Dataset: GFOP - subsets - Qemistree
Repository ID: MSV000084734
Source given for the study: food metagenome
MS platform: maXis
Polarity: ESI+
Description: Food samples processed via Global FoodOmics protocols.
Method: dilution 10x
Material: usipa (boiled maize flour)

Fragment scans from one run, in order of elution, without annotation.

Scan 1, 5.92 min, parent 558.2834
542.3222:7.9; 540.3027:13.9; 441.3294:4.6; 185.0763:4.2
184.0715:100.0; 142.9371:16.3; 129.0715:4.2; 124.9968:5.9
104.1049:21.4; 86.0956:3.8

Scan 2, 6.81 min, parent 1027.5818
528.2960:5.3; 527.2978:31.6; 526.2928:100.0; 521.3411:8.1
520.3397:7.1; 509.2834:4.9; 508.2814:15.8; 503.2952:19.6
502.2930:69.7; 484.2828:14.2; 386.2770:20.0; 385.2725:75.3
362.2758:12.7; 361.2729:57.8; 354.2795:6.8; 330.2765:5.7
216.0616:6.9; 184.0717:8.4

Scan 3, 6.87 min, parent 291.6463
228.9763:9.2; 216.9777:11.1; 210.9698:8.6; 198.9670:31.4
192.9572:14.4; 184.0713:100.0; 180.9561:45.2; 172.9517:11.1
166.0613:18.9; 162.9453:60.7; 154.9398:26.3; 136.9297:35.8
131.0020:25.4; 124.9982:32.7; 118.9173:12.2; 112.9898:31.6
104.1059:52.8; 86.0945:13.3

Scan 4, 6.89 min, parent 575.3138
389.2953:3.4; 388.2917:27.0; 387.2887:63.8; 186.0768:21.9
185.0746:36.3; 184.0721:100.0; 173.0197:5.4; 147.1160:4.7
133.0990:4.8; 131.0834:4.4; 124.9980:7.4; 121.0993:3.2
119.0835:4.0; 107.0834:3.8; 104.1064:5.3; 98.9823:3.0
93.0675:3.6

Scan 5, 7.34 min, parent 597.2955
512.2066:5.1; 342.3088:10.2; 341.3037:100.0; 313.1629:6.0
312.1588:26.1; 287.1466:7.0; 286.1425:27.4; 228.0739:6.3
227.0688:34.6; 201.0527:13.4; 199.0727:9.1; 184.0706:35.8
169.0622:9.6; 164.1040:5.5; 159.0411:6.0; 155.0091:12.6
135.0419:5.1; 112.0748:8.0

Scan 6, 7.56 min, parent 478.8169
342.3072:9.5; 341.3049:100.0; 310.3101:17.3; 184.0722:10.3
155.0094:3.8

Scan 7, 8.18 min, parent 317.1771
317.1786:100.0; 209.0839:5.9; 128.9838:4.0; 110.9743:9.9

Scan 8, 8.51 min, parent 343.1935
343.1930:100.0; 201.0449:5.3; 131.0870:5.2

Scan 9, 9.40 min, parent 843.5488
841.5762:6.1; 840.5809:7.4; 764.5892:7.3; 763.5843:8.7
745.5761:7.7; 729.5709:7.0; 728.5695:22.6; 727.5654:37.5
710.5601:15.3; 709.5572:29.5; 399.3258:6.6; 381.3127:8.8
329.2484:6.9; 313.2516:5.5; 311.2353:12.8; 253.1879:4.3
185.0736:5.6; 184.0719:100.0

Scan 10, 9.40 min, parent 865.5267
788.5809:4.2; 787.5787:13.1; 786.5735:60.8; 785.5693:100.0
769.5677:3.1; 768.5640:6.5; 767.5601:12.2; 751.5543:3.1
750.5591:3.4; 749.5494:8.5; 745.5826:3.1; 709.5464:3.1
184.0714:54.8

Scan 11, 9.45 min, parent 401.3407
401.3427:100.0; 384.3364:9.2; 383.3288:29.3; 365.3215:17.0
184.0718:13.3; 175.1109:27.7; 163.1092:12.6; 161.0924:7.9
159.1161:12.6; 157.1002:18.2; 149.0947:10.3; 147.1160:13.7
145.0999:10.1; 135.1134:11.6; 133.0990:15.7; 109.0993:13.0
107.0839:12.0; 95.0845:12.7

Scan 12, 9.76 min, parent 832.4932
832.4877:53.3; 791.4423:5.1; 790.4557:16.7; 789.4500:35.2
710.4876:5.0; 709.4781:5.4; 693.4751:10.9; 692.4736:51.3
691.4711:89.5; 670.4907:6.8; 669.4880:18.8; 461.2084:6.3
385.2737:6.8; 186.0770:7.3; 185.0717:10.4; 184.0717:100.0
164.0058:33.9; 120.9643:17.3

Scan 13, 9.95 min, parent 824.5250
824.5172:11.1; 765.4484:5.5; 764.5959:3.3; 685.5111:9.1
684.5080:41.9; 683.5040:80.7; 642.4606:4.3; 641.4575:10.5
385.2730:7.9; 373.2726:3.4; 354.2798:4.5; 201.1605:4.9
185.0759:7.8; 184.0717:100.0; 146.9795:10.8; 145.0973:5.4
131.0854:3.6; 119.0839:4.1

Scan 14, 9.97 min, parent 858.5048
858.5074:70.5; 816.4647:24.6; 815.4622:37.7; 719.4890:14.7
718.4871:48.9; 717.4851:100.0; 696.5068:9.8; 695.5027:20.3
671.5020:5.5; 505.2296:6.5; 488.2263:6.2; 487.2235:16.6
283.0174:8.9; 185.0748:18.7; 184.0718:58.7; 164.0060:46.2
145.9951:6.6; 120.9641:28.5

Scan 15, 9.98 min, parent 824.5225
824.5331:4.7; 765.4525:3.4; 685.5128:4.1; 684.5041:13.4
683.5063:18.6; 641.4518:6.5; 185.0758:5.8; 184.0720:100.0
146.9784:5.8

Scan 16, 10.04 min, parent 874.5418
874.5373:71.2; 817.4681:8.1; 816.4624:30.8; 815.4653:52.0
695.5051:9.5; 693.4781:8.1; 692.4763:46.8; 691.4677:100.0
689.6431:3.7; 670.4932:9.1; 669.4896:12.2; 487.2227:4.4
385.2696:4.5; 184.0706:30.5; 146.9802:34.8; 131.0843:4.1

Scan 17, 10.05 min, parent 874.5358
874.5359:55.9; 817.4739:8.9; 816.4674:22.4; 815.4620:44.3
695.5083:16.3; 693.4824:9.3; 692.4752:50.8; 691.4697:100.0
670.4991:4.8; 669.4879:13.2; 487.2239:5.2; 184.0709:34.6
146.9793:51.8; 86.0955:8.1

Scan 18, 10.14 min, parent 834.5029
834.5087:65.9; 792.4680:18.3; 791.4627:32.3; 698.5258:8.1
697.5222:22.7; 696.5059:5.7; 695.4930:22.5; 694.4883:55.6
693.4870:100.0; 672.5115:9.6; 671.5044:15.4; 576.5083:7.6
575.5030:23.5; 385.2701:5.3; 184.0717:53.0; 164.0070:52.3
146.9826:5.6; 120.9652:17.2

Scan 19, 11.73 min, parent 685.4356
685.4359:100.0

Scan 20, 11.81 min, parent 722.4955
686.4414:29.7; 685.4361:100.0; 663.4531:4.4; 608.3943:4.4
607.3916:10.4; 552.3324:3.1; 551.3269:8.3; 495.2666:9.4

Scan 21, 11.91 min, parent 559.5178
559.5174:100.0; 559.4332:2.2

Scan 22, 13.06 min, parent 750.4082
713.3853:3.3; 712.3809:18.1; 711.3812:50.2; 710.3857:46.1
709.3815:100.0

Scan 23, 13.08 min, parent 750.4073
713.3818:4.7; 712.3834:19.4; 711.3799:47.0; 710.3849:46.8
709.3809:100.0
